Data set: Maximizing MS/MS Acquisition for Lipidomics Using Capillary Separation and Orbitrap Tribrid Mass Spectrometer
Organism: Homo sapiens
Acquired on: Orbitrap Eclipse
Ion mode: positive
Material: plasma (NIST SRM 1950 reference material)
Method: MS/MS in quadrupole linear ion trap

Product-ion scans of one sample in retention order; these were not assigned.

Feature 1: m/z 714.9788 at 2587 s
mz = np.array([355.9531, 383.8900, 398.7770, 399.6811, 424.6551, 425.7191, 440.8240, 466.7971, 467.9041, 482.7321, 509.8830, 513.6860, 514.8650, 541.8850, 563.8350, 577.9340, 591.0150, 605.0320])
rel = np.array([14, 34, 24, 15, 13, 91, 43, 14, 73, 40, 100, 29, 13, 33, 15, 65, 18, 43])

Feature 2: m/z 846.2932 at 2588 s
mz = np.array([148.9230, 167.0731, 184.0980, 220.9800, 225.1290, 227.0970, 238.8230, 239.1240, 280.9010, 295.0930, 299.0171, 313.1430, 355.0970, 369.0410, 547.3290, 549.3960, 575.3980, 649.6641])
rel = np.array([36, 35, 22, 92, 54, 20, 14, 100, 27, 58, 57, 66, 28, 28, 21, 60, 50, 22])

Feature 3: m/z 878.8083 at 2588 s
mz = np.array([80.9850, 83.0430, 95.0360, 97.1360, 109.1160, 137.0631, 184.1140, 264.9930, 266.1780, 577.4600, 578.5651, 579.0460, 579.6080, 593.5190, 603.5950, 604.5590, 605.5031, 749.5721])
rel = np.array([6, 16, 11, 7, 4, 5, 53, 5, 6, 25, 100, 5, 71, 5, 9, 40, 74, 3])

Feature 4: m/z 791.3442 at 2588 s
mz = np.array([86.0530, 121.1420, 183.0891, 184.0811, 270.9570, 314.2950, 314.7250, 315.2640, 359.1980, 367.0191, 478.3680, 492.2171, 519.4540, 523.9320, 681.5240, 733.8500, 775.3591, 776.2650])
rel = np.array([3, 3, 3, 100, 3, 36, 3, 56, 3, 5, 3, 3, 3, 4, 4, 4, 21, 3])

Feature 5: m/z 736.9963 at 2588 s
mz = np.array([88.0950, 96.9970, 384.8491, 426.8251, 468.8040, 469.1070, 469.8990, 483.5240, 510.8091, 514.9010, 527.6620, 542.9850, 552.9780, 584.9460, 617.1191, 619.9660, 658.6331, 658.9490])
rel = np.array([53, 12, 29, 20, 25, 24, 14, 23, 39, 13, 12, 18, 56, 15, 21, 52, 18, 100])

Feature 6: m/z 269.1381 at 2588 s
mz = np.array([54.9631, 55.9230, 56.9190, 69.1020, 71.0441, 81.0090, 83.0290, 99.0280, 100.0640, 109.0851, 154.0970, 157.9970, 168.0951, 195.9490, 200.1210, 209.9321, 227.9140, 253.2321])
rel = np.array([29, 12, 71, 10, 31, 14, 18, 100, 55, 9, 9, 21, 10, 11, 15, 8, 11, 13])

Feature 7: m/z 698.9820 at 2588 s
mz = np.array([149.0131, 166.9250, 220.9890, 222.1250, 225.0510, 226.0360, 239.0880, 240.0600, 295.1060, 296.0840, 299.0610, 299.9820, 313.1311, 369.1290, 370.0641, 514.8931, 557.0120, 635.1470])
rel = np.array([41, 39, 62, 41, 75, 50, 98, 57, 100, 27, 48, 38, 27, 37, 36, 22, 35, 23])

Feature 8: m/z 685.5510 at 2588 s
mz = np.array([73.0880, 148.9351, 221.0360, 225.1850, 239.0081, 284.1560, 355.3201, 356.1500, 358.8951, 359.9270, 360.2700, 419.1320, 428.8940, 429.2340, 430.0200, 502.3610, 570.6260, 667.9310])
rel = np.array([6, 10, 5, 9, 5, 5, 4, 8, 18, 10, 7, 6, 4, 8, 18, 5, 100, 4])

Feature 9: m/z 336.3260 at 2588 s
mz = np.array([57.0410, 67.0461, 69.0530, 81.0241, 94.9650, 97.0870, 99.9460, 109.0071, 111.1440, 123.1500, 127.9871, 149.0450, 151.1151, 163.1361, 182.8260, 276.0180, 301.3470, 318.1340])
rel = np.array([74, 59, 48, 69, 83, 60, 54, 95, 72, 100, 59, 91, 79, 55, 41, 45, 42, 77])

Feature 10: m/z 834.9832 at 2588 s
mz = np.array([86.1140, 135.0970, 184.0430, 354.9231, 356.8491, 468.8381, 511.0470, 525.9190, 535.4800, 549.5171, 552.7860, 561.4991, 563.4660, 570.6890, 577.6160, 592.4891, 613.0980, 651.6481])
rel = np.array([14, 9, 100, 13, 18, 12, 10, 11, 7, 11, 13, 7, 17, 10, 8, 21, 7, 15])

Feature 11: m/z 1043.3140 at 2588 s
mz = np.array([356.8850, 384.7350, 398.8260, 400.7031, 426.6530, 427.0331, 440.7671, 467.8201, 468.8550, 483.8390, 510.8851, 525.9460, 551.9930, 552.9731, 584.8651, 585.1980, 635.0520, 699.1390])
rel = np.array([33, 34, 10, 17, 26, 25, 6, 11, 49, 22, 55, 35, 7, 100, 34, 9, 7, 7])

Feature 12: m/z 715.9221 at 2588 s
mz = np.array([384.7801, 398.6910, 399.7260, 426.7910, 441.7310, 442.7960, 468.7810, 483.8450, 495.8730, 510.9120, 514.7960, 521.8420, 536.7820, 542.8840, 563.9501, 579.0140, 591.8770, 606.0070])
rel = np.array([81, 16, 25, 100, 41, 12, 77, 42, 13, 90, 48, 14, 17, 48, 17, 64, 21, 59])

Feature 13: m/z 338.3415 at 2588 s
mz = np.array([56.9750, 58.9100, 69.0750, 83.0551, 85.0100, 111.0390, 121.1141, 147.1520, 149.0740, 164.9950, 193.0390, 209.1960, 210.2470, 212.9481, 227.2081, 249.2670, 276.6950, 284.2090])
rel = np.array([100, 22, 34, 48, 26, 46, 23, 21, 21, 34, 52, 41, 50, 39, 51, 62, 25, 25])

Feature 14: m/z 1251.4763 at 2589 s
mz = np.array([90.9451, 189.1581, 243.2310, 412.7490, 438.8571, 454.6790, 468.6681, 498.7220, 512.0060, 525.8600, 537.9420, 538.8400, 595.1380, 614.9440, 620.4891, 620.9030, 621.4360, 989.2200])
rel = np.array([11, 11, 16, 17, 13, 23, 11, 11, 60, 14, 11, 67, 11, 12, 32, 100, 16, 14])

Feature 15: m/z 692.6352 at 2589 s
mz = np.array([95.0310, 355.7510, 369.3791, 370.3260, 398.6900, 425.9150, 426.9501, 467.8690, 468.9190, 482.9711, 509.9001, 510.8220, 524.8580, 551.5891, 552.0010, 583.8801, 634.0190, 634.3840])
rel = np.array([10, 18, 48, 70, 13, 14, 13, 34, 12, 12, 48, 14, 31, 11, 100, 24, 15, 10])

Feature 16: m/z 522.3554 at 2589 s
mz = np.array([72.9421, 88.0391, 102.0740, 103.0960, 104.0910, 123.0930, 184.0201, 264.0070, 284.9951, 298.9520, 339.1540, 358.9301, 373.1011, 419.1171, 445.2220, 451.3560, 489.2301, 504.4260])
rel = np.array([3, 3, 4, 2, 51, 3, 100, 2, 5, 2, 2, 3, 2, 4, 2, 3, 3, 12])

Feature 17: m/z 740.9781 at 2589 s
mz = np.array([184.0501, 185.0480, 298.9151, 353.9411, 381.4321, 409.7631, 451.7420, 493.7250, 494.1210, 508.6530, 522.9540, 523.4960, 528.8940, 535.9320, 551.4200, 587.7001, 617.5530, 618.0300])
rel = np.array([100, 33, 18, 15, 17, 41, 25, 14, 41, 45, 15, 35, 19, 53, 20, 28, 37, 41])

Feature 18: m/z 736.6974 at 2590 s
mz = np.array([73.9341, 88.0611, 184.0720, 184.9671, 186.0281, 384.8430, 441.7510, 468.7110, 495.1390, 510.8920, 525.9410, 551.1190, 553.0980, 607.5310, 619.6240, 658.7911, 659.1570, 663.5690])
rel = np.array([16, 100, 69, 29, 17, 14, 15, 16, 14, 17, 27, 19, 33, 20, 14, 61, 17, 24])

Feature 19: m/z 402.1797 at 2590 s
mz = np.array([99.0110, 99.9540, 129.0420, 148.9680, 167.0280, 171.0850, 185.1160, 221.0090, 222.1051, 225.0070, 225.9801, 239.1270, 240.0480, 295.2350, 296.1690, 299.7290, 300.1681, 314.0001])
rel = np.array([100, 43, 14, 18, 16, 40, 16, 16, 46, 85, 88, 34, 61, 22, 77, 14, 16, 27])

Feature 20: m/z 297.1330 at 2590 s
mz = np.array([54.9491, 56.9941, 69.1011, 73.0261, 81.0210, 82.9740, 84.9940, 90.9890, 95.0620, 97.0350, 111.1151, 121.0380, 225.0480, 226.0910, 227.0311, 228.9610, 281.0900, 282.9561])
rel = np.array([30, 30, 14, 23, 18, 10, 8, 21, 10, 13, 10, 9, 31, 18, 100, 14, 8, 19])

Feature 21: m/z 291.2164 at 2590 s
mz = np.array([56.9151, 59.0200, 81.1140, 85.0940, 101.0580, 105.0100, 109.0210, 120.9751, 123.0210, 133.0940, 135.1580, 137.1220, 178.9870, 191.2030, 197.1550, 213.2321, 231.1130, 273.1760])
rel = np.array([47, 22, 11, 9, 10, 18, 22, 100, 15, 12, 15, 12, 18, 10, 19, 15, 18, 23])

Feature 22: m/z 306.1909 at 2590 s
mz = np.array([71.0921, 73.0630, 85.0511, 88.0500, 95.0201, 99.0350, 107.1440, 111.1441, 112.9980, 135.0761, 148.0261, 159.0840, 164.0010, 196.1650, 204.9320, 229.1761, 271.1850, 289.2461])
rel = np.array([10, 6, 5, 31, 6, 100, 5, 5, 6, 5, 5, 4, 6, 5, 6, 4, 5, 5])

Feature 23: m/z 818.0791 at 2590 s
mz = np.array([125.0061, 184.1380, 185.2000, 355.1111, 355.8401, 396.7630, 422.8161, 470.3700, 510.8760, 525.7690, 537.1650, 537.9540, 552.9771, 585.1040, 712.1810, 758.0510, 780.6241, 783.3290])
rel = np.array([18, 100, 24, 20, 13, 21, 12, 15, 43, 15, 13, 28, 35, 12, 12, 11, 11, 13])

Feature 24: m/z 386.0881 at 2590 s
mz = np.array([74.0490, 91.0441, 99.0920, 149.0641, 166.8730, 218.8530, 220.9530, 222.0820, 225.1111, 226.0681, 227.1220, 239.0630, 240.0851, 245.0350, 262.9910, 296.1450, 300.0851, 357.7501])
rel = np.array([9, 11, 10, 10, 11, 14, 8, 13, 35, 35, 8, 15, 19, 14, 9, 8, 13, 100])

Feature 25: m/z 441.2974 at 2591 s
mz = np.array([54.9150, 56.9511, 68.9790, 81.0890, 83.0921, 85.0021, 99.1240, 101.0321, 102.1000, 159.0480, 181.1030, 315.0930, 341.3310, 351.9750, 352.2881, 372.2201, 381.1950, 416.4211])
rel = np.array([3, 2, 3, 2, 4, 2, 100, 3, 3, 6, 4, 3, 4, 22, 13, 3, 5, 2])

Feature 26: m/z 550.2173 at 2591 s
mz = np.array([167.1341, 222.0040, 222.9890, 225.1480, 226.0630, 226.9830, 239.1270, 240.1490, 241.1570, 242.0851, 296.1311, 356.7820, 372.0771, 384.0261, 384.7870, 426.7560, 468.8720, 510.8590])
rel = np.array([3, 4, 4, 5, 3, 4, 9, 9, 9, 4, 4, 36, 5, 5, 100, 65, 36, 19])

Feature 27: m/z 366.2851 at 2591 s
mz = np.array([58.8970, 71.0270, 83.0611, 88.0671, 95.0421, 97.0350, 99.0530, 117.0460, 121.0160, 123.0620, 157.0391, 165.0411, 245.9731, 263.9260, 306.3611, 331.1861, 348.1620, 349.2630])
rel = np.array([100, 41, 59, 98, 45, 49, 47, 67, 29, 30, 77, 38, 53, 40, 41, 30, 42, 64])

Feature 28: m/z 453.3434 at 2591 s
mz = np.array([56.9941, 71.0570, 83.0140, 85.0660, 94.9530, 97.1290, 100.0281, 123.0191, 209.1730, 210.2391, 226.1340, 227.1140, 326.3050, 336.1050, 389.6870, 393.1911, 435.2701, 435.8800])
rel = np.array([9, 11, 7, 10, 9, 7, 12, 8, 23, 17, 12, 7, 7, 29, 9, 7, 100, 7])

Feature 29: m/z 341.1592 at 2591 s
mz = np.array([54.9070, 57.0281, 66.9300, 70.9950, 72.9020, 74.0110, 82.9830, 85.0791, 91.0580, 92.0061, 99.0580, 99.9720, 120.8901, 251.1110, 270.2060, 281.8340, 300.0161, 325.9190])
rel = np.array([22, 18, 5, 10, 72, 23, 6, 7, 72, 23, 100, 34, 8, 8, 8, 7, 6, 47])

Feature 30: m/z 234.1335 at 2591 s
mz = np.array([54.9410, 56.9670, 71.0030, 83.0250, 88.9391, 93.0700, 101.0740, 111.0451, 122.0220, 129.1240, 136.0690, 147.0671, 155.0190, 173.0930, 192.0421, 199.1380, 206.1441, 217.0681])
rel = np.array([8, 20, 5, 14, 10, 5, 10, 55, 9, 9, 5, 13, 61, 88, 5, 11, 10, 100])

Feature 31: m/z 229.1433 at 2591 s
mz = np.array([54.9750, 56.9850, 73.0041, 83.0431, 88.0680, 97.0141, 100.1291, 108.0940, 114.0510, 114.9940, 142.1160, 151.0040])
rel = np.array([6, 3, 3, 2, 9, 2, 100, 4, 12, 5, 3, 4])

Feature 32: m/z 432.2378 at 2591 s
mz = np.array([68.9430, 83.0160, 99.0350, 102.0860, 119.1311, 121.0871, 128.9280, 133.0171, 135.0610, 147.0650, 151.0270, 159.0101, 286.8871, 319.2610, 355.3761, 360.9590, 361.8661, 414.2171])
rel = np.array([7, 4, 3, 6, 100, 3, 4, 3, 37, 5, 3, 4, 4, 3, 8, 4, 5, 3])

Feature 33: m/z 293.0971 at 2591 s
mz = np.array([56.9980, 59.0471, 97.0310, 101.0861, 109.0041, 120.9820, 123.0291, 137.1750, 149.0130, 160.9470, 162.9490, 181.0170, 197.0660, 209.1160, 215.1040, 232.9730, 237.1250, 275.2901])
rel = np.array([15, 13, 9, 98, 5, 5, 100, 5, 31, 5, 5, 9, 16, 6, 6, 6, 13, 6])

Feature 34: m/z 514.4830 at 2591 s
mz = np.array([56.9520, 71.0561, 74.0920, 100.0720, 102.0810, 241.2431, 296.9720, 356.1320, 356.7600, 384.8871, 398.9660, 402.6790, 403.1440, 426.8771, 430.7260, 434.6871, 436.9601, 469.0100])
rel = np.array([10, 24, 21, 25, 24, 12, 9, 10, 100, 67, 24, 24, 12, 39, 22, 10, 11, 9])

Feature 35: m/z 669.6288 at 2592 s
mz = np.array([95.0491, 97.0740, 123.0991, 135.1090, 147.0041, 161.0870, 162.1611, 176.1310, 203.2380, 204.9771, 218.0710, 244.2560, 258.2160, 301.0560, 370.3741, 371.3210, 372.2410, 398.4220])
rel = np.array([12, 13, 17, 11, 14, 10, 14, 10, 10, 10, 11, 10, 10, 13, 61, 100, 53, 9])

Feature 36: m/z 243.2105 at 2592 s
mz = np.array([56.9430, 69.0430, 80.9901, 82.9760, 101.9761, 105.0561, 109.0970, 113.0660, 131.0911, 133.1480, 135.0700, 147.0620, 149.1521, 159.0540, 161.0680, 182.8940, 187.1420, 225.1950])
rel = np.array([69, 43, 82, 44, 60, 59, 42, 67, 39, 56, 51, 100, 36, 49, 35, 39, 45, 37])

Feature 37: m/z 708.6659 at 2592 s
mz = np.array([85.0171, 85.9650, 183.9920, 185.1020, 187.1780, 225.2831, 439.3161, 510.7710, 511.3121, 512.1100, 515.9890, 551.3190, 561.3071, 589.2490, 655.5670, 667.7510, 672.5890, 690.8621])
rel = np.array([44, 50, 58, 76, 42, 51, 40, 44, 64, 46, 47, 91, 72, 46, 61, 100, 43, 64])

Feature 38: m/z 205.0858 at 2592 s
mz = np.array([56.9650, 87.9220, 101.0171, 105.1160, 110.0731, 114.8400, 121.9870, 136.1791, 146.0761, 148.9720, 149.9890, 153.0260, 160.0351, 164.0070, 164.9261, 177.8861, 188.0771, 191.1350])
rel = np.array([29, 46, 20, 18, 23, 19, 20, 23, 29, 27, 100, 17, 34, 61, 37, 56, 65, 19])

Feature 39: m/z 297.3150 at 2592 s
mz = np.array([54.9211, 56.9261, 69.0520, 72.9650, 81.0530, 83.0711, 91.0780, 93.0461, 95.0260, 97.0660, 111.0270, 139.1331, 225.0110, 226.0291, 227.0510, 228.9660, 281.0461, 283.0681])
rel = np.array([32, 48, 22, 23, 22, 21, 23, 18, 14, 19, 16, 11, 50, 21, 100, 18, 16, 25])

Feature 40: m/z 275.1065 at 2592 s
mz = np.array([56.9661, 95.0841, 104.9930, 107.1271, 109.0600, 118.9630, 121.0900, 123.0870, 137.0330, 149.0850, 161.1211, 165.1240, 173.0340, 176.9770, 187.0720, 197.0260, 231.0101, 257.1580])
rel = np.array([8, 15, 100, 9, 10, 8, 14, 20, 8, 20, 7, 8, 8, 8, 8, 44, 9, 30])

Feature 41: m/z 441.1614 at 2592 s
mz = np.array([82.9410, 98.9731, 158.9480, 341.2961, 352.1291, 357.1530, 370.9060, 381.2431])
rel = np.array([2, 100, 5, 2, 37, 2, 4, 5])

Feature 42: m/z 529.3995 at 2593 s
mz = np.array([84.9980, 85.9650, 94.9631, 97.1310, 103.1350, 104.1240, 125.0731, 145.0121, 184.0571, 194.8881, 237.0200, 346.3141, 411.2661, 425.9770, 511.4570])
rel = np.array([5, 3, 3, 2, 17, 66, 2, 4, 100, 2, 3, 3, 2, 2, 21])

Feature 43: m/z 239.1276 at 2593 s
mz = np.array([57.0080, 58.9950, 69.0550, 72.9420, 81.0010, 85.0541, 89.0201, 91.0800, 95.1080, 97.0971, 105.0960, 109.0321, 119.1070, 123.0980, 132.9700, 149.0440, 163.0481, 221.0161])
rel = np.array([46, 19, 11, 47, 12, 9, 35, 73, 20, 19, 27, 16, 10, 22, 13, 10, 14, 100])

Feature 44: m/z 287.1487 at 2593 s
mz = np.array([54.9590, 56.9980, 69.0170, 71.0810, 72.9460, 81.0811, 95.0990, 99.0321, 108.9451, 111.0940, 119.1480, 133.0590, 135.0550, 147.0291, 161.0630, 175.0920, 227.1810, 269.1260])
rel = np.array([15, 26, 30, 15, 15, 29, 22, 100, 21, 32, 19, 15, 25, 18, 21, 17, 15, 35])

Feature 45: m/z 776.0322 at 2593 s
mz = np.array([356.7250, 384.7940, 400.6901, 426.8120, 441.8170, 468.8520, 483.8920, 484.9631, 510.9531, 514.7421, 525.8870, 527.0891, 543.0460, 552.8680, 579.0200, 591.8550, 605.9870, 715.9720])
rel = np.array([22, 49, 17, 55, 26, 76, 31, 14, 100, 61, 13, 13, 57, 22, 45, 13, 41, 59])

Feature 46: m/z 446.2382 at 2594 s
mz = np.array([71.0421, 73.0370, 73.9821, 91.0120, 92.1080, 99.0020, 149.0251, 166.9850, 186.1990, 203.0480, 204.1770, 205.1470, 223.0620, 325.9160, 342.0851, 358.9980, 359.8910, 360.2751])
rel = np.array([9, 17, 9, 17, 8, 100, 20, 16, 8, 26, 33, 10, 9, 9, 15, 23, 56, 23])

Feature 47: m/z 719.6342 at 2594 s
mz = np.array([80.9920, 95.1040, 109.0060, 121.0880, 133.0660, 135.1680, 147.0820, 161.0400, 175.0690, 184.0450, 205.2430, 229.1910, 243.1390, 273.1461, 287.3440, 369.3500, 430.7250, 719.6420])
rel = np.array([19, 8, 11, 8, 15, 25, 20, 22, 10, 55, 15, 14, 12, 12, 8, 100, 11, 54])

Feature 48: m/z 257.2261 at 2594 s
mz = np.array([54.9351, 56.9881, 69.0230, 71.0621, 81.0331, 83.1060, 108.0160, 109.1310, 121.0730, 133.1560, 135.0961, 142.0620, 147.0880, 149.0650, 160.9710, 175.0430, 183.0580, 201.1580])
rel = np.array([37, 100, 36, 39, 41, 28, 26, 44, 31, 27, 28, 40, 45, 34, 31, 46, 42, 58])

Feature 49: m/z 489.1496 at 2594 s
mz = np.array([72.9690, 74.0410, 90.9721, 104.9941, 118.9660, 122.9220, 149.0160, 199.0071, 327.1200, 328.1720, 377.1981, 400.8070, 401.1530, 411.1911, 418.8280, 419.2150, 429.3961, 433.4460])
rel = np.array([16, 44, 15, 100, 14, 68, 24, 12, 15, 17, 47, 27, 27, 55, 55, 33, 15, 10])

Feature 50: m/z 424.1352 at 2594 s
mz = np.array([56.9930, 58.9420, 82.9451, 89.0490, 99.0180, 100.1390, 133.0240, 173.0170, 239.1551, 352.2931, 354.1360, 355.8070, 357.7570, 381.9611, 389.2341, 399.8250, 406.2890, 407.1970])
rel = np.array([11, 3, 3, 6, 100, 3, 7, 5, 4, 7, 10, 6, 6, 5, 4, 3, 6, 6])

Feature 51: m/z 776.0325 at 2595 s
mz = np.array([358.7300, 386.7180, 387.0980, 428.8200, 429.2500, 470.9410, 482.0081, 485.8790, 497.8651, 511.8180, 512.9130, 516.7820, 517.8410, 544.7661, 554.8911, 581.0540, 608.0151, 717.9841])
rel = np.array([18, 30, 15, 46, 18, 66, 19, 41, 15, 20, 100, 41, 27, 42, 16, 39, 27, 75])

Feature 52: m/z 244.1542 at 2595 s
mz = np.array([54.9470, 57.9921, 68.9090, 72.9860, 83.0031, 88.0640, 111.9610, 112.9430, 113.9660, 131.8910, 145.9811, 157.9550, 159.9780, 161.9840, 188.0450, 198.0590, 216.0550, 225.9850])
rel = np.array([79, 3, 2, 25, 100, 2, 4, 3, 3, 2, 2, 3, 15, 2, 3, 4, 5, 3])

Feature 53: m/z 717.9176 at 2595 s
mz = np.array([184.0780, 356.7430, 358.6901, 386.7430, 428.7560, 443.9800, 470.8530, 480.0410, 484.8410, 485.8240, 495.8390, 512.8671, 516.8411, 523.7800, 544.9720, 565.8591, 580.9310, 608.0450])
rel = np.array([48, 29, 34, 73, 100, 29, 71, 24, 33, 54, 29, 93, 48, 65, 31, 22, 51, 57])

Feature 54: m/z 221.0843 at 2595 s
mz = np.array([56.9440, 73.0480, 75.0530, 81.0161, 89.0150, 91.0391, 92.0210, 93.0290, 95.0950, 97.1070, 107.1380, 121.1480, 135.1311, 148.9590, 167.0671, 177.0480, 181.1660, 209.0531])
rel = np.array([5, 17, 8, 3, 3, 15, 3, 12, 4, 3, 3, 4, 3, 100, 4, 7, 3, 4])

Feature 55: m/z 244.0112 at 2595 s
mz = np.array([54.9760, 55.9370, 56.9070, 82.9960, 84.1210, 95.0430, 98.9600, 104.9331, 111.0341, 118.8360, 121.1160, 133.1150, 144.9310, 147.0061, 161.0750, 162.9470, 178.9590, 216.9820])
rel = np.array([86, 22, 18, 44, 49, 20, 79, 18, 21, 18, 22, 27, 49, 23, 73, 100, 18, 51])

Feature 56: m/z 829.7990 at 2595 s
mz = np.array([86.1150, 109.0830, 146.9110, 164.8290, 184.1360, 225.0151, 298.8720, 354.9540, 358.9051, 524.2281, 524.6530, 525.5900, 570.5630, 571.5250, 572.0251, 572.6130, 648.5370, 772.4630])
rel = np.array([7, 8, 5, 8, 36, 7, 8, 7, 6, 10, 7, 35, 19, 46, 9, 100, 16, 6])

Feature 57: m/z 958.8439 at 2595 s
mz = np.array([100.1020, 102.0740, 157.1980, 236.0960, 320.6820, 326.7920, 434.5100, 482.7570, 603.4540, 621.0630, 648.8260, 659.7781, 713.4560, 729.0050, 779.7190, 804.7491, 830.8511, 846.6390])
rel = np.array([100, 49, 6, 4, 4, 4, 4, 4, 5, 5, 4, 5, 4, 4, 5, 5, 4, 6])

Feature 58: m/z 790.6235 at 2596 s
mz = np.array([86.1100, 87.9910, 124.9290, 142.1111, 183.9561, 185.0370, 186.1270, 649.4850, 731.5570])
rel = np.array([4, 2, 5, 12, 100, 18, 10, 2, 2])

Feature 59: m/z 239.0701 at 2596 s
mz = np.array([57.0420, 58.9421, 72.9900, 81.0190, 83.0890, 89.0020, 91.0401, 95.0930, 97.0231, 105.0920, 109.0100, 123.1410, 133.1360, 137.0690, 161.0830, 163.0410, 183.1490, 221.0381])
rel = np.array([55, 12, 43, 15, 13, 33, 50, 18, 21, 62, 18, 19, 23, 18, 16, 16, 11, 100])

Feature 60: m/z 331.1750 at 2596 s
mz = np.array([56.9210, 72.9670, 81.0750, 90.9900, 92.0010, 98.9331, 108.0350, 109.1260, 117.1251, 121.1220, 123.0701, 125.1020, 135.0370, 161.0200, 177.0061, 228.9620, 271.0440, 313.0431])
rel = np.array([9, 6, 7, 10, 5, 100, 7, 5, 5, 6, 4, 6, 5, 5, 5, 25, 18, 5])

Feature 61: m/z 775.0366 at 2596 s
mz = np.array([314.2920, 315.3080, 355.8850, 383.7230, 425.8280, 440.8020, 467.8030, 482.8850, 508.8221, 509.9520, 513.8010, 541.8130, 551.9650, 578.0370, 590.9960, 605.0651, 609.9580, 714.9271])
rel = np.array([55, 100, 16, 31, 33, 12, 45, 19, 11, 65, 38, 23, 11, 37, 13, 35, 11, 41])

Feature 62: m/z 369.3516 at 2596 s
mz = np.array([55.0010, 56.9890, 71.0230, 72.9201, 83.0920, 91.0400, 101.0720, 110.9861, 129.0350, 147.0560, 149.0750, 167.0250, 268.9750, 284.9471, 299.0500, 301.0670, 355.0930, 357.9431])
rel = np.array([5, 19, 21, 29, 5, 23, 39, 75, 100, 46, 11, 8, 7, 47, 6, 10, 20, 15])

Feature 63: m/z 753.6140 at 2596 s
mz = np.array([184.0130, 185.0410, 186.0600, 570.5760])
rel = np.array([100, 29, 13, 5])

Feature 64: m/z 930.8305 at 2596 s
mz = np.array([81.0861, 95.1011, 97.0850, 118.0580, 118.9851, 135.0351, 150.0110, 204.1961, 288.2330, 341.3000, 606.7070, 607.4321, 608.5391, 609.5540, 628.5350, 629.6070, 630.6920, 631.4530])
rel = np.array([28, 28, 50, 29, 29, 23, 22, 45, 25, 41, 34, 31, 100, 51, 31, 25, 63, 42])

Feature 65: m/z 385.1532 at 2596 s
mz = np.array([72.9960, 73.9620, 90.9990, 148.9520, 166.9950, 221.0640, 222.0261, 223.1500, 225.0590, 225.9841, 227.0450, 239.0290, 241.0250, 246.1331, 297.1100, 298.9200, 301.0210, 358.7931])
rel = np.array([23, 15, 20, 27, 23, 25, 16, 47, 71, 25, 100, 34, 33, 18, 24, 24, 48, 71])

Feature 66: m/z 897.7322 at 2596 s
mz = np.array([80.9390, 93.0901, 95.1260, 130.9780, 177.1961, 265.2600, 287.2501, 314.2520, 576.5040, 597.7110, 598.5521, 599.4720, 600.2261, 600.6110, 601.3041, 601.8221, 602.5250, 812.4260])
rel = np.array([36, 27, 47, 26, 34, 28, 48, 33, 44, 23, 45, 100, 26, 98, 23, 28, 69, 38])

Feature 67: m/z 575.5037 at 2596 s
mz = np.array([67.0220, 68.9260, 71.0881, 81.0820, 83.1030, 85.0691, 95.0070, 97.0320, 107.0500, 109.0500, 111.1141, 123.1090, 135.1150, 137.0880, 237.2520, 239.1580, 263.1660, 265.2700])
rel = np.array([42, 29, 40, 90, 45, 26, 100, 40, 19, 51, 15, 41, 25, 23, 16, 31, 35, 16])

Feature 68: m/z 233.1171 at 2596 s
mz = np.array([56.9921, 58.9961, 95.0170, 105.0080, 107.0540, 119.1440, 121.1320, 135.0690, 145.1271, 149.0060, 158.9370, 163.0961, 174.8680, 177.0420, 178.0880, 187.0860, 191.1130, 215.1150])
rel = np.array([100, 27, 33, 23, 36, 19, 47, 37, 29, 19, 25, 21, 21, 48, 35, 29, 26, 35])

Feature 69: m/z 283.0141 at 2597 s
mz = np.array([54.9981, 88.0640, 142.0450])
rel = np.array([11, 37, 100])

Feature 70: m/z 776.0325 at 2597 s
mz = np.array([386.9100, 387.8390, 429.8560, 470.8310, 471.9001, 512.9100, 513.8041, 517.6220, 517.9921, 529.8491, 545.8030, 546.1880, 555.9471, 567.8140, 581.0370, 581.8790, 608.9100, 718.9600])
rel = np.array([28, 36, 56, 33, 81, 50, 60, 34, 31, 38, 50, 34, 34, 32, 29, 88, 34, 100])

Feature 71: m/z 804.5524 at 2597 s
mz = np.array([146.8910, 184.1190, 313.2220, 489.2050, 495.2370, 495.6520, 551.3260, 551.6931, 599.4580, 599.7770, 607.1301, 607.5530, 621.5930, 622.3230, 657.8090, 663.3840, 663.8951, 745.5280])
rel = np.array([22, 25, 8, 5, 18, 5, 37, 13, 6, 7, 14, 38, 100, 4, 4, 20, 4, 50])

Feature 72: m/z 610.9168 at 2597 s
mz = np.array([72.9870, 73.9161, 166.9420, 220.9201, 221.9790, 226.9260, 239.2580, 240.0151, 284.7921, 285.9751, 299.8620, 354.7550, 355.1970, 356.1200, 415.8880, 441.7060, 468.9510, 511.0811])
rel = np.array([12, 8, 13, 12, 9, 8, 17, 10, 10, 9, 8, 13, 48, 100, 9, 12, 24, 13])

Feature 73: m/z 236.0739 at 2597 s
mz = np.array([44.9101, 56.0241, 56.9211, 57.9420, 58.9310, 74.0551, 95.0370, 102.1400, 103.9690, 105.0560, 106.9440, 133.1161, 140.9341, 178.9550, 180.0720, 218.0751, 219.0140, 220.1711])
rel = np.array([10, 29, 84, 27, 14, 17, 30, 30, 14, 8, 8, 9, 38, 16, 51, 9, 100, 10])

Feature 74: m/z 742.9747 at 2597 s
mz = np.array([184.0400, 383.7300, 399.7150, 411.7050, 412.0120, 425.8780, 426.6740, 453.9781, 467.7950, 468.3011, 468.8250, 495.9200, 510.8330, 525.0201, 537.8860, 577.7470, 618.9190, 619.8840])
rel = np.array([27, 16, 14, 18, 11, 10, 25, 15, 14, 10, 31, 50, 82, 20, 95, 20, 13, 100])
